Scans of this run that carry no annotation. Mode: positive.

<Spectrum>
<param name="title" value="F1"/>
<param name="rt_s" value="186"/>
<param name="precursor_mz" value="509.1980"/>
<mz>140.0353 146.1175 152.1423 153.0580 156.0515 186.0439 212.1493 221.0526 234.1213 237.1230 247.0800 271.1432 278.1109 279.0371 280.0966 280.1721 289.0728 317.0720 321.1257 348.1023 369.1389 387.9745 393.2148 410.0604 420.1771 451.2394 464.0506 509.1934</mz>
<intensity>18 21 26 20 49 21 19 17 20 23 23 18 18 21 18 25 20 17 23 23 23 26 18 17 19 20 27 100</intensity>
</Spectrum>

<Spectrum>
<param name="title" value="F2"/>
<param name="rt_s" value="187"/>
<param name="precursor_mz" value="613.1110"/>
<mz>85.0279 152.0636 162.0392 185.9888 221.0863 225.0797 247.1257 252.0849 281.9853 304.1383 309.0559 311.1581 321.0559 323.1200 368.0378 382.0571 392.1939 410.0829 410.0998 411.0950 439.0578 461.5314 464.6923 476.1124 479.2546 481.1363 488.0517 595.2687</mz>
<intensity>15 18 100 7 6 9 7 6 5 8 6 12 6 5 17 8 6 9 21 14 7 10 18 6 6 6 9 12</intensity>
</Spectrum>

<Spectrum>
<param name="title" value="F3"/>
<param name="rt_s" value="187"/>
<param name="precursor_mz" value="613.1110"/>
<mz>85.0269 94.0629 117.0601 127.0414 145.0447 159.0244 159.0313 162.0367 163.0341 163.0441 192.1591 249.0739 287.1598 322.2009 322.8135 349.0937 384.0528 395.0299 410.0872 475.1544 488.7039 528.1293 532.0693 532.4814 542.1132 550.1216 553.3185 596.2126</mz>
<intensity>8 7 7 46 13 11 10 100 15 29 9 8 12 7 12 7 8 7 43 7 15 10 7 10 7 9 9 7</intensity>
</Spectrum>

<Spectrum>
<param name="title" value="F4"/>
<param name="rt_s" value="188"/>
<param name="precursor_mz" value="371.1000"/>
<mz>111.0482 114.0926 122.0621 130.0591 131.1130 145.1050 149.1093 160.0409 162.1047 176.0401 187.0618 187.1266 188.0713 189.0710 196.1030 210.1503 224.1278 227.1785 228.1774 241.1194 241.1527 242.0543 242.0921 251.0935 272.1042 272.1426 299.6835 312.2372</mz>
<intensity>3 72 8 3 4 4 3 100 5 5 5 3 100 6 5 10 6 25 3 5 5 4 4 5 6 4 3 6</intensity>
</Spectrum>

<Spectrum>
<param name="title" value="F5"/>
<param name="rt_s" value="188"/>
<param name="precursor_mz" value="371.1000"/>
<mz>72.0819 97.0902 98.1005 112.0889 114.0916 127.0737 128.0725 130.0396 139.0969 141.0747 154.0841 158.1196 160.0390 163.0467 178.1228 188.0609 188.0727 189.0677 189.1347 196.1780 206.1157 224.1239 224.1461 226.1992 227.1784 244.2027 303.0207 310.1460</mz>
<intensity>8 7 5 5 94 12 5 9 6 8 6 6 90 6 7 27 100 7 6 7 22 11 8 6 30 6 11 6</intensity>
</Spectrum>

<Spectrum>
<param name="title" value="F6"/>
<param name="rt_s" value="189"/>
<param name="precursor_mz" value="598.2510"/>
<mz>125.0618 186.1090 194.0434 224.1445 225.9978 250.0134 253.0895 272.1177 279.1011 296.9518 310.1820 326.1006 335.1089 336.1256 367.2357 406.1553 411.1566 436.2098 436.2291 437.1243 437.2251 441.1315 464.9837 468.2163 505.8673 519.2076 523.5939 582.3362</mz>
<intensity>15 13 18 11 16 13 11 16 13 15 12 12 12 15 27 14 12 17 100 12 35 17 11 36 12 15 23 12</intensity>
</Spectrum>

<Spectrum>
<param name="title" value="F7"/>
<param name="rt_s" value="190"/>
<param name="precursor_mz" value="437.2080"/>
<mz>81.0389 105.0317 137.0225 155.1302 183.1126 186.1468 192.1638 215.1392 216.0537 223.0917 265.0850 272.1217 274.0806 278.9078 280.1561 280.1793 289.1312 290.1254 292.1560 292.1742 300.1098 309.9892 310.2344 378.1515 391.1902 393.1971 419.1513 433.2194</mz>
<intensity>36 43 100 35 77 36 70 35 44 49 35 51 60 48 85 39 74 40 61 56 43 45 35 36 48 40 43 65</intensity>
</Spectrum>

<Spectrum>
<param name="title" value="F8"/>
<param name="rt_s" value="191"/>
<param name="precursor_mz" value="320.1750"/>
<mz>84.0864 85.0657 107.0870 113.0597 116.1142 122.0602 146.0942 146.1214 161.0302 161.1424 171.0980 175.0299 187.0994 193.0538 206.0488 218.9928 220.1063 220.1371 221.1417 232.1365 235.0430 238.1045 258.1712 260.1323 261.1638 274.1882 275.1888 276.2442</mz>
<intensity>8 11 7 100 8 7 10 9 9 14 13 9 12 8 11 19 12 11 8 16 10 8 12 8 17 14 16 30</intensity>
</Spectrum>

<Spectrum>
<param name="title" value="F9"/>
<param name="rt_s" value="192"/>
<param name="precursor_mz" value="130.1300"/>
<mz>77.0401 81.9351 84.0833 91.0476 91.0554 98.9559 98.9650 101.0434 102.0377 102.0471 103.0568 104.0489 115.0542 116.0607 120.9750 122.9646 128.0479 128.0565</mz>
<intensity>87 12 11 12 12 13 12 11 14 12 100 22 40 12 12 13 32 23</intensity>
</Spectrum>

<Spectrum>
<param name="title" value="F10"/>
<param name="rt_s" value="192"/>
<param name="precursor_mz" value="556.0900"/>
<mz>118.0689 118.0851 127.0409 128.0732 144.1129 145.0455 155.1055 162.0368 163.0435 179.0624 192.0492 239.1816 274.9892 279.1535 304.0968 318.0811 336.0723 353.1608 354.1060 375.0484 383.0780 394.1553 398.1302 427.1732 438.1226 445.4302 514.1119 521.2081</mz>
<intensity>6 5 13 4 8 6 4 100 4 4 4 5 8 4 4 4 8 5 4 4 6 6 4 5 5 5 4 10</intensity>
</Spectrum>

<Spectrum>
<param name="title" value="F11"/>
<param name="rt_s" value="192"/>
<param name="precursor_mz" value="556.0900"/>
<mz>85.0358 109.0244 127.0553 127.0714 138.9980 162.0406 163.0429 192.0580 194.0489 231.0423 231.0528 279.0857 283.1773 298.1078 305.1169 309.0273 329.0790 340.0441 355.0468 380.1155 396.1351 410.1000 447.2206 462.0246 465.2038 513.1094 539.1075 539.2241</mz>
<intensity>6 4 17 4 4 100 6 7 4 12 13 4 6 4 4 4 7 5 5 5 4 16 5 5 6 4 5 6</intensity>
</Spectrum>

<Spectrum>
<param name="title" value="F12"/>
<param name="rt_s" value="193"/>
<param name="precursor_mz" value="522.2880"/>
<mz>108.0632 129.0701 132.1052 161.0612 178.0912 192.9487 230.1245 231.1100 243.9589 244.1510 259.1048 280.0669 326.0601 348.1873 359.2004 369.7801 371.1173 379.2470 406.2236 419.0984 447.9934 460.1677 465.1689 474.6992 504.2925 505.2700 513.8878 522.2953</mz>
<intensity>100 29 31 38 42 31 36 38 31 40 30 41 33 41 38 36 29 30 36 40 35 36 38 50 31 31 29 74</intensity>
</Spectrum>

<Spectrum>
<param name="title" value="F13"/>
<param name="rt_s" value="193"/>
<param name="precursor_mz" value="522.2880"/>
<mz>116.1103 120.0794 133.0600 140.0745 149.0249 158.0552 174.1589 247.1250 254.0360 263.0767 263.1983 269.0405 280.0772 297.0796 316.1222 329.1953 330.0969 349.1531 380.0479 380.2527 383.1545 399.9268 408.0370 417.0986 440.1948 441.0944 446.2224 522.2896</mz>
<intensity>63 31 50 33 35 32 42 31 37 41 62 29 27 41 37 26 31 28 31 32 25 25 51 27 29 65 27 100</intensity>
</Spectrum>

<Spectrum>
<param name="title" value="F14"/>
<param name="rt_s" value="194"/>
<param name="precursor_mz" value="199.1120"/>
<mz>72.0842 72.9379 72.9845 89.9496 92.0606 95.0545 96.9625 98.9818 100.0785 100.0866 114.0804 115.0636 116.9744 116.9799 117.9389 122.1072 124.9620 127.0469 127.0564 129.0517 133.0649 144.0827 154.0718 156.1024 157.0925 169.0780 181.0838 184.1079</mz>
<intensity>12 13 8 11 8 19 18 18 7 9 7 11 8 25 27 9 11 9 10 9 9 9 44 9 100 8 15 11</intensity>
</Spectrum>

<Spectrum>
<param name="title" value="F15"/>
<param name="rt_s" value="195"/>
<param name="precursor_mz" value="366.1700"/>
<mz>99.0098 100.1139 111.0454 117.0701 124.0403 124.0583 144.0641 145.0752 192.1377 205.0115 208.0341 217.1024 222.1384 224.1216 236.9886 239.1033 239.1436 242.9621 258.1201 266.1832 266.1941 267.1852 267.1968 269.0416 323.1538 337.1145 348.1729 348.1856</mz>
<intensity>4 2 3 2 3 3 2 3 3 3 3 3 5 3 2 3 4 3 3 100 32 5 2 2 3 3 3 4</intensity>
</Spectrum>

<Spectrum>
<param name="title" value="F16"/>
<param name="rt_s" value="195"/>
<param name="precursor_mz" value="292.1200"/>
<mz>89.0444 112.1097 128.0559 134.0592 136.0398 137.0688 139.0140 146.1036 164.9919 167.0025 167.0112 172.1183 174.0499 191.0653 192.0671 201.0562 206.0688 206.1187 210.0789 210.1110 210.9988 211.0800 211.0920 213.9918 214.1202 234.1546 247.1004 274.1592</mz>
<intensity>6 7 12 9 29 7 12 10 11 7 19 7 9 6 79 7 6 7 100 12 86 10 7 7 7 8 8 7</intensity>
</Spectrum>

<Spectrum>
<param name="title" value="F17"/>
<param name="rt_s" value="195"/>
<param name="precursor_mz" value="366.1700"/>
<mz>124.0417 126.0603 129.0615 130.0885 138.1372 148.0848 157.0482 165.1079 179.1189 184.0990 206.0786 214.1310 223.0977 260.1043 266.1367 266.1857 267.0962 267.1883 282.1507 286.0306 296.1085 304.1833 325.1393 331.1743 348.1759 349.1464 349.1954 366.1711</mz>
<intensity>6 3 9 4 5 7 3 3 3 4 5 7 4 3 5 100 5 4 8 5 3 5 3 5 14 6 5 7</intensity>
</Spectrum>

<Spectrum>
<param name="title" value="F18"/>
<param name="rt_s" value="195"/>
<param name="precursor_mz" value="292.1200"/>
<mz>91.0562 128.0667 136.0397 139.0146 148.1125 159.1007 164.0625 164.0722 164.0805 165.0029 165.0770 167.0112 172.1141 174.0546 174.0620 190.1654 192.0590 192.0690 210.0762 210.9997 211.0773 211.0978 218.1486 232.0979 274.1454 275.0789 275.0973 276.1634</mz>
<intensity>9 9 38 13 7 6 7 10 6 10 7 21 12 9 11 7 22 62 97 100 21 6 6 12 6 6 9 6</intensity>
</Spectrum>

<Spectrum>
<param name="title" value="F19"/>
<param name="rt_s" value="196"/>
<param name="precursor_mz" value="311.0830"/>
<mz>83.0881 98.0927 112.1142 126.1279 135.1237 144.0713 144.1123 145.0103 145.0163 145.0495 156.1516 166.1337 170.0783 176.1071 180.0840 182.0818 183.0756 189.0067 197.0462 210.1170 220.1370 222.1609 228.9632 230.0368 230.0570 234.1135 247.1175 293.1422</mz>
<intensity>8 7 9 8 7 11 9 7 12 8 11 17 11 8 12 7 7 100 7 7 17 10 10 16 10 7 11 8</intensity>
</Spectrum>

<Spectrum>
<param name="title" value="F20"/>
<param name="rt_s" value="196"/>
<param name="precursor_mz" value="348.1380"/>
<mz>104.0232 105.0280 131.9663 149.0252 149.9776 165.9643 165.9725 174.0555 175.0585 175.1142 175.9490 176.9578 179.0942 180.9707 193.9654 193.9769 193.9902 194.9700 220.1028 221.9877 261.1497 265.9573 266.0692 266.0978 266.1109 275.1117 276.2164 284.1351</mz>
<intensity>12 14 15 79 95 21 69 82 13 23 14 11 12 13 100 25 17 17 11 13 13 77 36 23 19 19 12 13</intensity>
</Spectrum>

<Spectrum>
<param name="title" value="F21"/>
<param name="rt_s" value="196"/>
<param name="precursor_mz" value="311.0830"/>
<mz>104.0504 112.1091 112.1160 121.0282 136.0820 145.0483 151.0780 153.0597 157.1086 160.9949 161.0182 166.0846 177.1756 180.1082 184.9715 189.0047 204.9769 223.1000 230.0284 230.1255 234.1949 251.1018 253.0694 267.1412 268.1571 294.1005 294.2143 298.3158</mz>
<intensity>7 10 12 6 10 7 8 6 9 9 6 6 13 7 14 100 7 6 8 5 6 9 7 6 10 5 9 6</intensity>
</Spectrum>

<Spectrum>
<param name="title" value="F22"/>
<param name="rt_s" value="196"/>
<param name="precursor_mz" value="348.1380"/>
<mz>104.0255 147.9614 149.0244 149.9752 158.0941 165.9713 165.9799 174.0569 175.1153 175.1227 175.9586 180.9606 193.9656 194.9603 194.9732 203.9544 214.1828 243.0792 248.0937 248.1799 249.0919 265.9499 266.0643 266.1059 267.1132 274.6935 289.1204 299.1000</mz>
<intensity>19 14 94 100 10 36 13 76 17 27 50 12 80 10 15 14 9 11 12 9 10 57 10 24 10 14 8 9</intensity>
</Spectrum>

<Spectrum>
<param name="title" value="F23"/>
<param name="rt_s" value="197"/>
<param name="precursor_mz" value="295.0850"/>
<mz>85.0518 110.1056 116.0538 128.0675 133.1015 135.0741 136.0657 149.0827 150.0939 151.0363 160.1123 161.0987 162.0424 165.0193 168.0766 178.0990 189.1326 193.0119 195.0779 206.0179 213.0335 232.0947 237.0009 238.9939 250.0966 255.0903 277.1599 278.1229</mz>
<intensity>14 17 17 19 17 14 19 15 25 19 18 20 100 21 17 17 17 50 26 14 52 18 72 21 14 22 20 15</intensity>
</Spectrum>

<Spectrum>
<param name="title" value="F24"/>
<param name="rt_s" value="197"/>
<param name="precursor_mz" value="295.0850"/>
<mz>55.0537 72.0457 79.0549 88.0200 88.0249 108.0839 146.0697 149.0315 149.0750 151.0379 153.0783 160.1122 162.0414 169.0968 178.0873 181.0541 192.1021 193.0109 213.0244 213.0391 213.0909 234.1469 234.1578 237.0008 237.0922 249.1201 277.1506 278.1588</mz>
<intensity>18 15 12 14 17 22 13 15 19 23 16 17 38 15 19 14 18 59 14 26 19 21 13 100 15 17 14 16</intensity>
</Spectrum>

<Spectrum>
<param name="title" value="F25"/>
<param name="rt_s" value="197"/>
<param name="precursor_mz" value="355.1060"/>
<mz>68.0481 95.0499 100.1131 136.0881 147.0604 149.0280 180.0953 194.0098 194.1237 205.0588 219.1286 220.1034 227.0793 255.0034 256.0993 265.2374 280.0251 294.1479 295.2546 311.0999 319.1807 323.1192 337.0909 337.1246 337.1418 337.2193 338.1915 355.1075</mz>
<intensity>48 53 63 86 87 75 100 52 84 73 53 69 64 77 60 54 77 60 51 65 81 55 55 71 54 52 76 73</intensity>
</Spectrum>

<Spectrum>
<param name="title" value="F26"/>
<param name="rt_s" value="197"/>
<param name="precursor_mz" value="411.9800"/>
<mz>83.0549 97.1062 147.0334 157.0247 166.0714 170.1634 180.0816 211.1065 215.0533 215.1502 220.1337 231.1057 236.0977 240.1710 253.1283 265.0766 269.0641 269.1074 281.1142 294.0982 309.1729 313.0598 330.0914 330.1061 331.1041 350.1513 371.1262 395.2747</mz>
<intensity>60 47 80 48 59 73 57 47 77 49 50 59 59 50 45 64 45 61 59 43 57 43 77 100 78 72 43 50</intensity>
</Spectrum>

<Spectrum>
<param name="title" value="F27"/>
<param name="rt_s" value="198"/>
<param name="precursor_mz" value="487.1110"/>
<mz>145.0827 149.0188 149.0368 185.0653 213.0581 213.0710 215.0642 227.0792 231.0747 239.0850 242.1442 255.0806 255.0899 255.1039 267.0878 279.9814 280.9984 319.1160 321.1071 321.1244 322.1108 388.0829 393.2039 404.1635 411.1286 469.1431 469.3513 487.1070</mz>
<intensity>24 24 21 17 18 100 15 21 32 20 12 23 38 17 15 17 15 18 16 18 12 13 23 21 21 16 33 22</intensity>
</Spectrum>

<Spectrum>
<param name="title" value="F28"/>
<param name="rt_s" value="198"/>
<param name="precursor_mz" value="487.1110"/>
<mz>112.1139 114.0895 195.0559 213.0655 213.0794 214.0720 227.0831 231.0798 232.0863 239.0877 245.1582 255.0869 257.0984 272.0238 311.1623 316.0821 321.1057 321.1196 322.1112 342.2524 343.3113 351.2472 403.1221 451.0928 469.1265 469.3468 471.1899 472.1206</mz>
<intensity>14 13 17 100 20 19 40 44 11 28 12 49 15 20 11 15 19 19 22 11 14 17 13 11 57 12 16 12</intensity>
</Spectrum>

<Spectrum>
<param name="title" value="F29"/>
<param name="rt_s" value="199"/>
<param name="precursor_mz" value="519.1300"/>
<mz>58.0702 70.0671 112.1201 120.0804 133.1035 149.0215 152.0523 156.1406 168.0412 172.1391 193.0606 216.1030 235.1251 237.0181 283.0890 336.0023 340.1783 342.8499 352.1157 371.1150 387.1093 426.6716 429.9015 438.9632 442.9802 454.2351 473.9528 484.0483</mz>
<intensity>23 11 11 10 10 17 10 10 15 12 16 11 11 20 11 11 10 13 23 11 100 13 19 13 13 16 11 10</intensity>
</Spectrum>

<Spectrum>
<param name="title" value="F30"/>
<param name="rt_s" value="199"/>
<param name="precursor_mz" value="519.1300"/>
<mz>168.0344 187.1515 203.1378 208.1531 215.0572 221.1090 255.0890 294.0956 319.1349 325.1839 347.1220 353.1647 371.1238 375.2376 387.1053 388.0946 388.1136 388.1297 390.1932 405.1086 417.6781 439.1615 443.1576 452.7180 473.1348 474.3587 502.1985 504.1265</mz>
<intensity>6 11 7 6 6 10 7 6 6 7 5 5 6 8 100 7 19 18 7 7 6 5 6 5 6 11 7 7</intensity>
</Spectrum>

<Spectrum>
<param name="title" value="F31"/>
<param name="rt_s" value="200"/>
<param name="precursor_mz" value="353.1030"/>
<mz>94.0725 109.0710 132.0474 137.0942 144.0498 144.1094 146.0613 150.0959 155.0617 156.1492 166.0701 176.0772 197.0495 207.1520 214.0704 221.0701 223.0978 226.1416 227.0827 235.0827 253.1555 254.0894 254.1472 294.0499 321.1093 322.1101 336.0934 336.2126</mz>
<intensity>4 3 3 2 5 4 10 2 3 2 2 4 9 2 5 2 3 3 27 2 2 3 3 2 100 31 2 2</intensity>
</Spectrum>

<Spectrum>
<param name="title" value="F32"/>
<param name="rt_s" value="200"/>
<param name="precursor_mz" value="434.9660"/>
<mz>98.0987 114.0983 137.0604 161.2048 167.0331 167.0402 174.1465 177.0882 182.0085 192.1583 204.9784 204.9902 205.1080 207.1485 208.1583 234.1280 244.1639 259.0992 281.1132 318.1399 326.0686 337.0361 353.0003 389.0904 400.2248 418.0977 418.2142 419.1960</mz>
<intensity>59 43 47 46 42 93 62 49 75 45 61 46 55 56 48 46 40 50 43 43 45 43 71 42 54 41 100 78</intensity>
</Spectrum>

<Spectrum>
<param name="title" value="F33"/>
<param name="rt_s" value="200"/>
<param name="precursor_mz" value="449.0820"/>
<mz>72.0448 112.1164 117.0581 127.0704 130.1261 139.0792 160.0731 162.0408 174.1489 208.1542 255.0867 274.0068 275.1764 301.0967 306.1579 307.0512 329.1423 337.0418 349.2383 369.1408 369.1543 387.1843 405.1118 406.1818 406.2225 417.0902 432.1349 432.1892</mz>
<intensity>11 19 12 17 12 17 13 66 19 19 11 11 13 11 16 14 16 13 11 40 100 12 38 17 13 15 30 14</intensity>
</Spectrum>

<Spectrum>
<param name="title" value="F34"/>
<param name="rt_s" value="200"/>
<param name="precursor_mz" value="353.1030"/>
<mz>112.1136 127.0738 128.0486 146.0637 156.0440 158.1188 171.0563 171.0657 177.0994 214.0723 219.0739 227.0847 228.0835 239.0838 247.1432 255.0646 255.0748 257.0919 263.1271 265.0796 275.0997 280.0591 307.1413 308.1726 321.1094 322.1106 335.1164 336.1963</mz>
<intensity>3 2 3 4 3 4 3 3 3 2 3 18 4 3 3 2 5 2 3 3 2 3 2 3 100 13 2 7</intensity>
</Spectrum>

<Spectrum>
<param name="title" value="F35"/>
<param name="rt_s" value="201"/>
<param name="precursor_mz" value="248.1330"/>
<mz>107.0727 120.0918 131.0749 133.0914 134.0965 134.1084 135.1034 136.1034 144.0798 145.0905 146.0990 148.0834 158.0983 159.0992 162.0918 163.0993 164.1019 166.0759 166.0879 167.0913 174.0959 185.0642 188.1081 188.1462 202.1644 206.1181 230.1575 248.1310</mz>
<intensity>10 5 5 6 89 18 100 5 7 32 45 5 6 7 5 78 5 10 47 7 6 9 8 8 10 5 8 7</intensity>
</Spectrum>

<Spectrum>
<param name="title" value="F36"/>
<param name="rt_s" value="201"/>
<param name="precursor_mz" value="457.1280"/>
<mz>81.0685 112.1176 130.0548 154.1164 154.1241 168.1326 201.0984 208.9787 215.9872 222.0760 227.1727 235.0988 244.2983 256.0883 257.0943 301.1861 308.2814 318.1152 319.0095 326.2486 341.1518 344.2634 361.1568 381.0771 381.1266 397.1862 439.3397 440.2851</mz>
<intensity>26 25 38 29 62 27 26 44 33 40 41 27 26 59 32 45 27 26 50 41 29 92 33 42 29 32 45 100</intensity>
</Spectrum>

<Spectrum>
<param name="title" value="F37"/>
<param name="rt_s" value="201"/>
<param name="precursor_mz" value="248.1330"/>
<mz>92.0567 93.0546 117.0706 120.0832 133.0980 134.0958 134.1061 135.1044 145.0830 145.0990 146.0981 147.0946 158.0931 163.1000 164.1039 166.0863 167.0919 174.0512 176.1091 187.1015 191.1286 202.1692 204.1379 206.1139 219.1385 220.0760 230.1543 230.1643</mz>
<intensity>6 6 7 10 7 67 18 100 19 21 17 5 5 51 20 95 6 6 8 8 5 11 5 5 5 5 8 6</intensity>
</Spectrum>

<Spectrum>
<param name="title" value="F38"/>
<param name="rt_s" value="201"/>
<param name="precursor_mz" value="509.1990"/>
<mz>116.0357 174.1542 200.1299 208.1612 215.0961 217.0436 219.0264 257.0341 258.1052 281.1234 299.0937 309.1703 333.1238 351.1755 366.0732 383.1444 392.1297 399.0388 400.7665 403.2210 404.1700 428.0918 433.2190 444.2587 449.2078 472.2153 491.2014 491.3128</mz>
<intensity>51 100 80 75 42 58 75 46 61 78 56 68 44 80 47 66 51 53 71 46 44 44 54 88 44 54 49 66</intensity>
</Spectrum>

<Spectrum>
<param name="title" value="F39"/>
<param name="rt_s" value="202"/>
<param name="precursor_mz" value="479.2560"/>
<mz>109.0345 116.1140 124.0865 139.0849 150.0744 174.1521 178.0157 201.1185 208.1541 210.1644 213.0102 250.0914 255.0828 266.1026 271.0563 280.1581 299.1788 324.0873 332.0607 367.1628 377.0164 400.1874 424.1821 438.1009 449.2090 453.1598 461.2906 462.2303</mz>
<intensity>94 58 89 51 53 87 51 66 72 75 98 62 49 53 58 58 70 55 51 92 91 51 53 62 58 51 100 89</intensity>
</Spectrum>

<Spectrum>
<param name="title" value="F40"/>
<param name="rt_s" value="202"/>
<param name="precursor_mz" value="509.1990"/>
<mz>86.0964 110.0772 127.0771 192.1614 206.0532 235.1438 243.0473 255.0925 275.0758 277.1125 293.0783 295.0708 302.0969 309.1178 309.9776 321.0476 331.0697 335.0953 372.1556 381.1613 382.1445 392.0564 446.0812 451.2148 456.1560 461.1160 469.0967 491.1701</mz>
<intensity>35 42 33 51 27 44 28 100 49 33 38 36 49 36 31 35 38 33 28 29 32 46 28 32 37 43 41 42</intensity>
</Spectrum>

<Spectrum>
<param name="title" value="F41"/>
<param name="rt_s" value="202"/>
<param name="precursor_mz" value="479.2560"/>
<mz>120.0821 127.0780 169.0958 171.1158 181.0996 185.0815 190.1404 192.1656 193.1674 204.0192 208.1320 233.1219 249.0815 297.2192 332.9606 337.2397 339.1707 362.6679 369.0132 379.1561 384.2113 399.3394 413.1608 415.1766 421.2057 435.1865 461.2450 462.2911</mz>
<intensity>29 25 66 27 28 100 31 27 49 46 44 34 26 31 27 30 27 47 29 97 30 28 28 27 41 49 73 58</intensity>
</Spectrum>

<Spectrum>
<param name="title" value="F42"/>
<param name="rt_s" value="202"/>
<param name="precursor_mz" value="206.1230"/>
<mz>55.0536 107.0526 107.0619 115.0538 120.0843 121.0668 121.0887 121.1030 123.0423 124.9700 125.0737 132.0785 136.0956 143.0487 143.0885 146.0816 149.0199 158.0966 159.1049 160.1127 162.1314 173.1108 173.1200 174.0276 178.0708 178.1217 188.1146 188.1438</mz>
<intensity>14 15 27 20 14 17 64 26 16 24 27 16 26 16 15 17 28 53 94 100 14 18 18 14 15 23 15 71</intensity>
</Spectrum>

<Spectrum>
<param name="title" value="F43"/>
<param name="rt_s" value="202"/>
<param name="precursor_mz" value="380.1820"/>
<mz>113.0287 127.8833 130.1021 131.0872 136.0805 138.0914 144.0974 153.0143 173.0031 174.0293 181.1041 181.1216 198.0796 199.1109 208.0172 209.9760 213.1125 221.0314 231.1136 265.9656 266.1901 267.1851 277.1699 281.0769 321.2249 335.1477 363.1287 380.1869</mz>
<intensity>13 16 11 9 11 11 9 10 10 19 9 12 9 10 9 14 14 8 10 9 100 12 10 11 13 13 9 15</intensity>
</Spectrum>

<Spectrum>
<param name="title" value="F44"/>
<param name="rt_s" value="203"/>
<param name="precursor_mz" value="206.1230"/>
<mz>65.0441 79.0432 84.9626 107.0610 109.0644 117.0683 121.0246 121.0876 125.0677 132.0866 134.0686 134.0994 135.1167 145.0892 146.0607 146.0970 149.0376 158.0968 159.0980 159.1073 160.1113 164.0363 169.0795 173.1251 178.1249 188.1435 189.1456 191.0804</mz>
<intensity>16 13 31 24 19 29 12 36 16 15 19 22 14 52 13 14 12 54 23 100 64 13 12 38 15 55 22 16</intensity>
</Spectrum>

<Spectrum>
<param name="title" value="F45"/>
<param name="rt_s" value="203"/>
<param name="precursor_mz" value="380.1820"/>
<mz>112.0387 117.0738 127.0753 139.0363 142.0642 144.0974 151.0468 162.0930 171.1161 180.0686 235.0941 247.1036 266.1595 266.1866 267.0924 268.1940 278.1011 279.1690 280.1535 282.1790 298.1240 320.1623 346.1854 351.2197 362.0901 362.2115 363.2029 380.1855</mz>
<intensity>6 6 13 5 6 5 5 7 6 6 6 12 5 100 5 5 7 9 6 6 7 9 10 6 9 6 7 12</intensity>
</Spectrum>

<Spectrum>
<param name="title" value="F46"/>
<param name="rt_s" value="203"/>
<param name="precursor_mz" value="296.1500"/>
<mz>71.0273 108.0805 109.0920 113.0682 122.0967 122.1046 125.0732 126.0943 135.0865 150.0840 150.0905 150.0999 152.0738 154.0940 158.1310 160.0180 168.1046 178.0890 196.0974 213.0058 214.0913 214.1055 215.0997 237.0836 251.1199 255.0868 278.1486 278.1718</mz>
<intensity>10 12 8 12 55 11 8 8 12 11 29 10 12 15 13 8 22 8 13 8 9 13 9 10 9 100 18 13</intensity>
</Spectrum>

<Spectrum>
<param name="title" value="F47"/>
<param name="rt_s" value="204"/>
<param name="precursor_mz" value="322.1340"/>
<mz>99.0822 113.0167 119.0530 128.9634 130.0674 132.0832 146.0603 148.0423 149.0243 159.1273 163.0982 167.0857 174.0840 189.1015 197.0828 199.0814 207.0800 211.0771 216.1431 222.1500 227.0836 229.0828 229.0934 240.1226 263.0979 277.2144 305.1684 313.1208</mz>
<intensity>17 13 13 15 17 16 24 20 100 20 14 51 16 20 28 18 16 21 15 16 23 31 16 42 13 13 13 13</intensity>
</Spectrum>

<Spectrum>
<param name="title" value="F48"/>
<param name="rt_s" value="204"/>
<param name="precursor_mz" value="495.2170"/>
<mz>112.1129 140.0745 189.0302 189.0786 194.1261 203.0459 207.0079 226.0619 235.0950 236.0676 242.1298 244.0963 249.0178 255.0847 256.1691 278.2240 349.1295 362.1691 367.0983 370.1280 395.1861 407.0497 412.0867 419.1160 450.1854 459.1332 460.1884 486.7024</mz>
<intensity>50 43 55 59 45 53 71 43 50 48 43 67 67 60 55 53 100 48 88 43 71 48 47 52 66 47 78 60</intensity>
</Spectrum>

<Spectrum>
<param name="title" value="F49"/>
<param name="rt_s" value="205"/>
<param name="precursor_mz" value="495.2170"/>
<mz>84.0849 152.0884 157.0466 186.1136 197.1280 201.0931 209.0990 241.1443 254.1036 255.0920 272.1582 273.1662 277.0333 283.0322 283.1182 327.1189 334.0361 347.2607 367.1702 377.0886 391.1960 417.1177 423.2615 433.2148 433.2326 441.8149 477.1204 477.1547</mz>
<intensity>54 76 61 53 49 42 41 44 47 47 66 42 42 44 88 97 100 46 61 80 51 58 56 42 42 44 90 90</intensity>
</Spectrum>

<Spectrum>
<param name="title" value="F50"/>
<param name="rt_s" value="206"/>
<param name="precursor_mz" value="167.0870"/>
<mz>77.0403 81.0714 84.9603 84.9675 85.9549 86.9035 91.0512 104.0519 105.0485 112.9942 120.9783 121.0817 123.0429 125.1036 127.0509 128.0674 132.0853 139.0523 139.0600 140.0607 140.0775 149.0618 149.0785 150.0478 150.0577 150.0943 152.0682 165.0817</mz>
<intensity>8 3 100 17 2 3 2 3 2 2 3 10 2 4 6 4 5 3 3 3 3 2 4 3 2 4 3 3</intensity>
</Spectrum>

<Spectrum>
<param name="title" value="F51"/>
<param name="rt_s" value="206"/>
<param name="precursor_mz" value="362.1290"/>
<mz>81.0754 98.0963 112.1131 133.0711 137.0666 164.1135 174.1460 174.1566 188.1023 195.0714 205.0540 205.1442 208.1344 211.0685 211.0767 215.0850 228.1624 229.0847 235.1020 244.1246 262.1349 271.0754 280.1349 283.0630 297.1496 302.1487 319.1437 319.2065</mz>
<intensity>12 10 15 9 8 9 29 100 9 9 14 8 20 10 15 12 12 44 10 10 20 9 21 11 12 12 13 10</intensity>
</Spectrum>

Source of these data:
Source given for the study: cover crops
Preparation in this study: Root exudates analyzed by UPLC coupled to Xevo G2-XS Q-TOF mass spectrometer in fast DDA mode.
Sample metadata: material: root exudate
Title: CoverCrop RootExudates LCMS/MS DDA
Tags: cover crops
Accession: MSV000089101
